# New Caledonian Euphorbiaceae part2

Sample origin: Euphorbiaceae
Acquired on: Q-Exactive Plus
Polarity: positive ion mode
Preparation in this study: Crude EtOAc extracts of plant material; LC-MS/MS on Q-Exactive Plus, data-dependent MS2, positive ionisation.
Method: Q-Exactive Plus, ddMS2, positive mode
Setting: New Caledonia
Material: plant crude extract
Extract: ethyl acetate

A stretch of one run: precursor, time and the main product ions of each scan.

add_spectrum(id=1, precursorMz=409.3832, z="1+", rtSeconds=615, mz=[69.0705, 81.0704, 95.0859, 107.0858, 109.1014, 121.1012, 123.1168, 135.1168, 137.1324, 149.1324, 161.1323, 163.1478, 231.2103, 271.2417], abundance=[25, 57, 100, 26, 62, 33, 37, 27, 61, 29, 16, 16, 27, 18])

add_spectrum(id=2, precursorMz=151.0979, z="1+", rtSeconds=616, mz=[67.0297, 68.0331, 68.0501, 69.0453, 82.0656, 83.0609, 84.0561, 97.0763, 109.0765, 110.0716, 111.0795, 124.0871, 134.0713, 151.0977], abundance=[8, 4, 8, 9, 5, 8, 6, 4, 12, 45, 82, 16, 12, 100])

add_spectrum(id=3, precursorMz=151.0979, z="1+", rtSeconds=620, mz=[67.0297, 68.0501, 69.0453, 82.0656, 83.0609, 84.0561, 95.0607, 109.0765, 110.0716, 111.0794, 124.0870, 134.0713, 135.0916, 151.0977], abundance=[6, 9, 10, 5, 9, 7, 4, 15, 50, 80, 17, 13, 4, 100])

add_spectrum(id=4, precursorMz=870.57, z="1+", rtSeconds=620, mz=[459.2174, 460.2239, 461.2318, 492.2522, 505.2182, 519.2383, 520.2429, 531.2393, 532.2448, 533.2545, 577.2443, 591.2585, 592.2675, 593.2753], abundance=[18, 7, 3, 4, 3, 10, 3, 8, 5, 100, 4, 4, 34, 55])

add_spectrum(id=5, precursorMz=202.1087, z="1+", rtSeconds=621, mz=[79.0295, 93.0450, 95.0608, 102.0917, 114.9562, 119.0606, 120.0557, 121.0639, 134.0714, 161.0821, 162.0892, 175.0976, 179.0924, 202.1086], abundance=[5, 7, 3, 3, 3, 4, 18, 5, 7, 100, 6, 5, 6, 21])

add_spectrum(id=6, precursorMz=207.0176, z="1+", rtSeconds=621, mz=[95.0607, 97.0762, 115.9643, 116.9724, 133.9748, 137.0821, 148.0872, 161.0825, 164.1184, 165.0771, 165.1127, 179.0923, 184.0019, 189.1134], abundance=[4, 3, 100, 4, 20, 15, 4, 3, 2, 3, 4, 4, 3, 3])

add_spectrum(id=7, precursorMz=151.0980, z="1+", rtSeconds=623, mz=[67.0297, 68.0501, 69.0453, 82.0657, 83.0609, 84.0561, 97.0764, 109.0765, 110.0716, 111.0794, 124.0871, 134.0713, 135.0918, 151.0977], abundance=[7, 11, 11, 5, 8, 7, 4, 14, 49, 81, 17, 11, 4, 100])

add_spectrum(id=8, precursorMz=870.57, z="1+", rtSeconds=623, mz=[459.2178, 460.2241, 461.2328, 492.2519, 519.2384, 520.2446, 531.2398, 532.2453, 533.2549, 560.2421, 577.2444, 591.2597, 592.2679, 593.2758], abundance=[20, 8, 4, 4, 10, 3, 8, 6, 100, 3, 3, 4, 35, 57])

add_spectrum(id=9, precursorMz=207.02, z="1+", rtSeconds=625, mz=[95.0607, 112.0874, 115.9643, 116.9721, 124.0871, 133.9747, 137.0822, 148.0866, 150.1030, 165.0772, 165.1135, 179.0928, 184.0019, 189.1137], abundance=[4, 2, 100, 3, 3, 18, 16, 4, 3, 3, 4, 3, 3, 3])

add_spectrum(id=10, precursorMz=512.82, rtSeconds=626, mz=[56.9879, 71.0861, 89.0601, 121.0292, 318.7922, 384.2206], abundance=[41, 49, 100, 43, 53, 56])

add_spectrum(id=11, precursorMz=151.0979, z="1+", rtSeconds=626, mz=[67.0297, 68.0331, 68.0501, 69.0453, 82.0656, 83.0609, 84.0560, 95.0608, 109.0764, 110.0715, 111.0793, 124.0870, 134.0712, 151.0976], abundance=[8, 4, 10, 9, 6, 9, 8, 5, 14, 48, 82, 15, 12, 100])

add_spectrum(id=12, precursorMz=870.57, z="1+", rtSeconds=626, mz=[459.2172, 460.2242, 461.2325, 492.2522, 505.2187, 519.2389, 531.2388, 532.2451, 533.2546, 560.2409, 577.2446, 591.2592, 592.2677, 593.2755], abundance=[20, 9, 4, 5, 3, 12, 9, 6, 100, 3, 4, 5, 33, 55])

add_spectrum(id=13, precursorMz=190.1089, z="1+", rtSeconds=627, mz=[66.0344, 67.0297, 80.0500, 107.0607, 108.0564, 110.0716, 111.0792, 122.0716, 148.0869, 149.0821, 150.0902, 163.0975, 173.0820, 190.1081], abundance=[14, 18, 26, 44, 22, 12, 9, 20, 64, 100, 35, 22, 21, 66])

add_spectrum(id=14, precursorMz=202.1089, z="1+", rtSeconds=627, mz=[79.0296, 93.0452, 95.0610, 102.0917, 114.9563, 119.0605, 120.0558, 121.0641, 134.0714, 161.0822, 162.0893, 175.0979, 179.0931, 202.1087], abundance=[5, 7, 3, 5, 3, 3, 16, 5, 6, 100, 6, 5, 5, 19])

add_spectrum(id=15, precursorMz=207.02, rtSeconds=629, mz=[95.0607, 110.0715, 112.0872, 115.9643, 116.9719, 124.0871, 133.9748, 137.0822, 148.0870, 165.0769, 165.1135, 179.0926, 184.0017, 189.1140], abundance=[3, 3, 3, 100, 3, 4, 20, 14, 3, 2, 3, 3, 2, 3])

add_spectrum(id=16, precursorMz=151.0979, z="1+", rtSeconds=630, mz=[67.0297, 68.0501, 69.0453, 82.0656, 83.0609, 84.0561, 109.0764, 110.0716, 111.0794, 122.0714, 124.0871, 134.0713, 135.0917, 151.0976], abundance=[7, 10, 8, 6, 8, 6, 15, 49, 81, 4, 17, 11, 4, 100])

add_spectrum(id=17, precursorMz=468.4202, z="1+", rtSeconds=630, mz=[67.0549, 69.0705, 81.0704, 84.0813, 93.0703, 95.0860, 96.0811, 107.0860, 109.1015, 121.1015, 135.1171, 149.1324, 152.1432, 468.4224], abundance=[21, 67, 100, 64, 32, 54, 14, 26, 36, 19, 20, 16, 20, 24])

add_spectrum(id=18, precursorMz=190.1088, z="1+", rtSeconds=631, mz=[66.0345, 67.0297, 80.0500, 107.0607, 108.0557, 110.0719, 111.0798, 122.0716, 148.0868, 149.0820, 150.0902, 163.0975, 173.0822, 190.1081], abundance=[19, 21, 31, 64, 21, 14, 12, 20, 93, 100, 35, 25, 19, 79])

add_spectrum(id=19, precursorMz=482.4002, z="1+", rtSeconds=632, mz=[69.0705, 81.0704, 93.0704, 94.0652, 95.0859, 107.0858, 108.0816, 109.1013, 121.1015, 124.0758, 133.1012, 135.1167, 138.0912, 439.8424], abundance=[54, 100, 28, 17, 36, 31, 15, 23, 23, 16, 13, 14, 15, 17])

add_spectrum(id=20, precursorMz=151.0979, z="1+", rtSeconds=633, mz=[67.0297, 68.0330, 68.0501, 69.0453, 82.0655, 83.0609, 84.0561, 109.0764, 110.0716, 111.0794, 124.0870, 134.0712, 135.0917, 151.0976], abundance=[9, 5, 10, 9, 4, 8, 7, 14, 45, 79, 15, 10, 4, 100])

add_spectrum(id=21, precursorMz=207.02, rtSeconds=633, mz=[95.0606, 112.0872, 115.9643, 116.9723, 123.0921, 133.9746, 137.0822, 148.0870, 161.0825, 164.0932, 165.1136, 179.0925, 184.0019, 189.1131], abundance=[4, 4, 100, 2, 2, 21, 15, 3, 3, 2, 4, 3, 3, 3])

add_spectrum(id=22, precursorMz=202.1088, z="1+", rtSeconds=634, mz=[68.0501, 79.0296, 93.0451, 95.0606, 102.0917, 114.9563, 120.0558, 121.0638, 134.0713, 161.0821, 162.0884, 175.0977, 179.0928, 202.1085], abundance=[3, 6, 6, 3, 3, 2, 17, 4, 6, 100, 5, 4, 4, 19])

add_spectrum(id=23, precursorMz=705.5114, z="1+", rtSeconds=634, mz=[81.0704, 85.1015, 109.1016, 114.8759, 224.2002, 357.7365, 468.4448, 495.2651, 636.4218, 705.5082], abundance=[1, 1, 1, 1, 1, 1, 1, 1, 1, 100])

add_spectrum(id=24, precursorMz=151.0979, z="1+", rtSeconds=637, mz=[67.0297, 68.0501, 69.0453, 82.0657, 83.0609, 84.0561, 97.0764, 109.0764, 110.0716, 111.0794, 122.0713, 124.0870, 134.0712, 151.0977], abundance=[7, 10, 9, 6, 8, 7, 4, 15, 49, 85, 4, 16, 11, 100])

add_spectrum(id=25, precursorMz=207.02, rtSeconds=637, mz=[83.0610, 95.0607, 110.0714, 115.9643, 116.9719, 133.9747, 137.0821, 148.0870, 161.0822, 165.0773, 165.1134, 179.0929, 184.0013, 189.1136], abundance=[2, 5, 2, 100, 3, 18, 15, 3, 3, 3, 4, 3, 3, 3])

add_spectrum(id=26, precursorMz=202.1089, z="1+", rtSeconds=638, mz=[79.0296, 93.0451, 95.0608, 102.0916, 114.9561, 119.0604, 120.0557, 121.0638, 134.0712, 161.0820, 162.0897, 175.0977, 179.0924, 202.1085], abundance=[4, 6, 3, 4, 3, 4, 16, 5, 6, 100, 5, 5, 5, 19])

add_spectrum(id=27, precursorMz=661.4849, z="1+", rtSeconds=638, mz=[56.9317, 94.9555, 119.0858, 136.0610, 204.2188, 393.9866, 484.4674, 649.9577, 661.4847], abundance=[1, 1, 1, 1, 1, 1, 1, 1, 100])

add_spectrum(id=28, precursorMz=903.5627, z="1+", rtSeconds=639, mz=[459.2174, 460.2254, 461.2313, 473.2338, 492.2522, 493.2551, 505.2209, 519.2388, 520.2438, 533.2547, 547.2708, 593.2767, 635.2861, 825.5316], abundance=[26, 100, 27, 16, 63, 15, 31, 60, 27, 21, 21, 14, 19, 23])

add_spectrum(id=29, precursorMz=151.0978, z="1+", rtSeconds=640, mz=[67.0298, 68.0501, 69.0454, 82.0656, 83.0608, 84.0561, 95.0608, 109.0765, 110.0716, 111.0794, 124.0871, 134.0713, 135.0919, 151.0977], abundance=[6, 9, 9, 4, 8, 7, 4, 13, 45, 86, 15, 11, 4, 100])

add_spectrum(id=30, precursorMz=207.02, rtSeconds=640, mz=[95.0609, 109.0766, 112.0871, 115.9644, 116.9718, 133.9747, 137.0822, 148.0866, 164.0931, 165.0772, 165.1134, 179.0924, 184.0016, 189.1130], abundance=[5, 2, 3, 100, 3, 18, 15, 3, 2, 3, 2, 2, 4, 3])

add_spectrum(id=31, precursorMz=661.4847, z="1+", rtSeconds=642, mz=[67.0549, 81.0704, 91.1005, 145.1701, 147.1174, 624.3572, 661.4851], abundance=[1, 1, 1, 1, 1, 1, 100])

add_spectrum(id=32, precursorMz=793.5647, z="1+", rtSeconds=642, mz=[81.0701, 85.0762, 109.1013, 121.1009, 183.0019, 185.0430, 227.2013], abundance=[55, 100, 75, 63, 57, 66, 99])

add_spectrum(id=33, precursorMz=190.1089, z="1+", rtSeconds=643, mz=[66.0345, 67.0298, 80.0500, 107.0607, 108.0555, 110.0716, 111.0796, 122.0714, 148.0869, 149.0820, 150.0902, 163.0977, 173.0818, 190.1081], abundance=[16, 21, 31, 59, 21, 17, 14, 24, 80, 100, 39, 25, 20, 81])

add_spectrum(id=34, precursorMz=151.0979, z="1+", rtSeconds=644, mz=[67.0297, 68.0330, 68.0501, 69.0453, 82.0656, 83.0608, 84.0561, 95.0607, 109.0764, 110.0715, 111.0793, 124.0870, 134.0711, 151.0976], abundance=[10, 5, 10, 10, 5, 9, 7, 4, 16, 49, 86, 16, 11, 100])

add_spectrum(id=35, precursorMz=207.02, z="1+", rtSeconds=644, mz=[95.0607, 112.0872, 115.9642, 116.9732, 133.9746, 137.0821, 142.9751, 148.0871, 161.0822, 165.0769, 165.1128, 179.0930, 184.0015, 189.1135], abundance=[3, 3, 100, 3, 20, 14, 2, 3, 2, 2, 3, 3, 3, 2])

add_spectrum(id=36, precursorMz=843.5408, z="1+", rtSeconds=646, mz=[69.0703, 89.0600, 477.2665, 491.2063, 492.2126, 493.2633, 501.2269, 503.2439, 504.2472, 521.2544, 522.2584, 537.2485, 565.2440, 566.2444], abundance=[3, 3, 6, 8, 5, 3, 4, 100, 22, 29, 5, 6, 32, 8])

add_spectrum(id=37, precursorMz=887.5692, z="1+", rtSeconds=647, mz=[63.9108, 459.2171, 473.2345, 503.2449, 515.2444, 531.2388, 533.2549, 534.2589, 575.2654, 592.2669, 593.2756, 594.2802, 827.5446, 887.5665], abundance=[24, 33, 20, 18, 17, 18, 86, 15, 19, 36, 100, 23, 49, 45])

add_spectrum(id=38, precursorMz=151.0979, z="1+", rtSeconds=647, mz=[67.0297, 68.0331, 68.0501, 69.0454, 82.0657, 83.0609, 84.0562, 95.0608, 109.0766, 110.0717, 111.0795, 124.0871, 134.0714, 151.0978], abundance=[7, 4, 10, 12, 5, 9, 7, 4, 14, 47, 85, 16, 10, 100])

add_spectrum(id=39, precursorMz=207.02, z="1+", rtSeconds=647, mz=[95.0606, 112.0873, 115.9643, 116.9719, 133.9748, 137.0822, 148.0868, 164.0933, 164.1183, 165.0768, 165.1129, 179.0924, 184.0018, 189.1139], abundance=[3, 3, 100, 3, 17, 18, 4, 3, 3, 3, 4, 3, 2, 4])

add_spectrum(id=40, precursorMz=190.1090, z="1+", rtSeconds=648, mz=[66.0345, 67.0298, 80.0501, 107.0608, 108.0557, 110.0717, 122.0715, 147.0665, 148.0869, 149.0820, 150.0903, 163.0976, 173.0822, 190.1083], abundance=[14, 21, 25, 42, 18, 16, 23, 13, 69, 100, 39, 26, 22, 84])

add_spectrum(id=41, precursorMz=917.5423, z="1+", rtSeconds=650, mz=[69.0705, 479.2029, 480.2107, 507.2405, 517.2232, 518.2271, 535.2336, 551.2288, 552.2360, 553.2404, 561.2124, 579.2241, 593.2407, 621.2351], abundance=[11, 10, 11, 11, 94, 27, 36, 40, 100, 17, 34, 32, 10, 16])

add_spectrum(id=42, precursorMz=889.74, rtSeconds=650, mz=[460.2206, 461.2265, 517.2543, 533.2509, 534.2581, 535.2609, 576.2630, 577.2697, 593.2676, 594.2802, 595.2817, 811.5427, 828.5462, 829.5512], abundance=[27, 33, 20, 23, 42, 27, 23, 21, 25, 50, 43, 28, 29, 100])

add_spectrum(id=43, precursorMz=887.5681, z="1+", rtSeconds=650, mz=[459.2175, 460.2225, 473.2341, 487.2515, 515.2445, 533.2551, 534.2598, 547.2708, 575.2654, 593.2759, 809.5355, 827.5466, 828.5499, 887.5681], abundance=[53, 21, 41, 21, 32, 68, 18, 19, 42, 83, 27, 100, 38, 80])

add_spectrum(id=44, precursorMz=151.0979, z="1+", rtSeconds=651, mz=[67.0297, 68.0501, 69.0454, 82.0656, 83.0609, 84.0561, 95.0608, 109.0765, 110.0717, 111.0795, 122.0716, 124.0871, 134.0713, 151.0977], abundance=[9, 9, 10, 5, 9, 7, 4, 13, 49, 85, 5, 16, 11, 100])

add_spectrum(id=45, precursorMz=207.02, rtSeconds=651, mz=[95.0608, 115.9644, 116.9720, 124.0870, 133.9748, 137.0822, 148.0871, 156.9908, 161.0824, 164.0931, 165.1139, 179.0927, 184.0016, 189.1132], abundance=[5, 100, 3, 3, 21, 13, 4, 3, 3, 2, 3, 3, 3, 3])

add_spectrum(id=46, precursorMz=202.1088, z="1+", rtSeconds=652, mz=[68.0501, 79.0296, 93.0453, 95.0607, 102.0917, 114.9565, 120.0559, 121.0637, 134.0714, 161.0822, 162.0890, 175.0974, 179.0926, 202.1088], abundance=[3, 5, 6, 4, 4, 3, 18, 6, 5, 100, 6, 4, 7, 21])

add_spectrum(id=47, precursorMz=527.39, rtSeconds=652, mz=[54.0046, 69.0704, 89.0601, 225.9399, 425.8290, 527.3918], abundance=[1, 1, 1, 1, 1, 100])

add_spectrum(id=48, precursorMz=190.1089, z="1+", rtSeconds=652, mz=[66.0344, 67.0297, 80.0500, 107.0606, 108.0560, 110.0714, 111.0795, 122.0716, 148.0868, 149.0821, 150.0902, 163.0976, 173.0822, 190.1078], abundance=[13, 21, 36, 47, 24, 17, 15, 26, 76, 100, 49, 24, 20, 79])

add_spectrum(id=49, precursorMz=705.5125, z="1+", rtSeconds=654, mz=[81.0705, 93.0700, 119.0856, 495.2686, 549.8126, 705.5082], abundance=[1, 1, 1, 1, 1, 100])

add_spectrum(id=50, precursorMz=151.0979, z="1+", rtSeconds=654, mz=[67.0297, 68.0501, 69.0453, 82.0656, 83.0608, 84.0561, 95.0608, 109.0764, 110.0716, 111.0794, 122.0714, 124.0870, 134.0713, 151.0976], abundance=[7, 10, 10, 5, 8, 6, 4, 14, 46, 78, 4, 17, 11, 100])

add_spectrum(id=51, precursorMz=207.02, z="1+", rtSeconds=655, mz=[95.0608, 112.0872, 115.9644, 116.9718, 123.0918, 124.0869, 133.9747, 137.0823, 148.0869, 156.9904, 161.0820, 165.1135, 179.0928, 184.0010], abundance=[4, 3, 100, 3, 3, 3, 20, 17, 4, 2, 3, 4, 3, 4])

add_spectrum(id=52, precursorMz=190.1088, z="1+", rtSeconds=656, mz=[66.0345, 67.0297, 80.0501, 107.0607, 108.0562, 110.0715, 111.0795, 122.0715, 148.0869, 149.0820, 150.0903, 163.0978, 173.0820, 190.1082], abundance=[16, 22, 37, 53, 27, 16, 14, 20, 78, 100, 55, 27, 26, 78])

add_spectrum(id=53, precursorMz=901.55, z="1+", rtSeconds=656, mz=[69.0706, 499.2130, 517.2234, 518.2303, 527.2053, 529.2241, 545.2184, 546.2220, 555.2035, 561.2138, 562.2195, 563.2269, 573.2133, 605.2379], abundance=[5, 24, 29, 8, 6, 25, 100, 18, 6, 8, 6, 6, 25, 11])

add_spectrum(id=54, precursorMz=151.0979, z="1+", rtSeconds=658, mz=[67.0297, 68.0501, 69.0454, 82.0657, 83.0609, 84.0561, 97.0764, 109.0764, 110.0716, 111.0794, 122.0714, 124.0871, 134.0713, 151.0977], abundance=[10, 9, 10, 5, 8, 6, 4, 14, 47, 84, 4, 16, 12, 100])

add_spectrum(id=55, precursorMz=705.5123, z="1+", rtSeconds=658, mz=[74.0971, 81.0703, 95.0859, 135.1173, 287.8976, 495.2652, 546.0833, 705.5084], abundance=[1, 1, 1, 1, 1, 1, 1, 100])

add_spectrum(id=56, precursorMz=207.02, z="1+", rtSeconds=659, mz=[95.0611, 112.0869, 115.9643, 116.9721, 133.9746, 137.0822, 142.9749, 148.0867, 156.9909, 161.0823, 165.0770, 165.1136, 179.0928, 189.1133], abundance=[5, 3, 100, 3, 21, 16, 2, 3, 2, 3, 3, 4, 4, 2])

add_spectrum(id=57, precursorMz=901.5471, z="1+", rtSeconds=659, mz=[499.2126, 517.2231, 518.2287, 529.2235, 530.2277, 535.2351, 545.2182, 546.2214, 555.2024, 561.2139, 563.2275, 573.2127, 574.2171, 605.2390], abundance=[25, 26, 8, 22, 5, 6, 100, 20, 7, 6, 6, 27, 6, 11])
